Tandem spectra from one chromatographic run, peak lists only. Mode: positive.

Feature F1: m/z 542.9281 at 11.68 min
90.9767:12
129.9877:8
132.9855:16
135.0026:100
136.0056:9
184.9821:18
202.9896:7
226.9491:8
270.9782:23

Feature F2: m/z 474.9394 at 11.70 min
90.9784:5
132.9864:20
135.0031:100
136.0026:7
158.9646:12
184.9814:10
226.9503:10
270.9782:10
473.3442:11

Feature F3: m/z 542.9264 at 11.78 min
129.9869:9
132.9869:20
135.0033:100
136.0050:5
158.9635:12
184.9824:16
202.9889:6
226.9527:9
268.9606:6
270.9756:26
296.9986:9

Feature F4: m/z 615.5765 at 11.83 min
132.9870:3
135.0040:11
158.9621:3
179.0299:4
270.9779:3
296.9925:3
613.3687:3
615.5814:100

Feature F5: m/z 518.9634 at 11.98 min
132.9868:20
135.0025:100
158.9663:7
179.0302:21
184.9798:10
226.9601:6
270.9767:13
315.0061:13
517.3641:10

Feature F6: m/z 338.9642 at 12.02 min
132.9873:12
135.0028:100
136.0067:4
203.0542:10
205.0715:6
227.0504:7

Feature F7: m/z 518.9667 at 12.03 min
129.9832:5
132.9881:11
135.0026:100
137.0089:6
158.9660:8
179.0277:10
184.9806:9
247.0132:5
270.9742:19
517.3701:7

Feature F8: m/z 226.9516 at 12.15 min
90.9772:100
117.9812:5
148.0886:25
189.1134:11
207.1864:7
211.1224:6

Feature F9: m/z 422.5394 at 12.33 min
98.9738:10
112.9922:13
116.9861:8
131.0012:72
149.0124:100
150.0159:10
167.0225:82
240.9527:8
289.8914:7
290.9507:7
331.9518:8
351.9605:9
393.9736:10
416.9657:9

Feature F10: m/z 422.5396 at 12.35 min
98.9749:6
116.9873:8
125.9856:7
131.0022:82
149.0122:100
150.0134:6
167.0222:52
290.9274:6
352.9435:6
393.9643:8
415.9723:6

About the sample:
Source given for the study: food metagenome
Acquired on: maXis
Method: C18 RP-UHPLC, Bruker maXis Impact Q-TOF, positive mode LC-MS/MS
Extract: ethanol
Material: food and beverage
Study: Global Foodomics dataset 3500
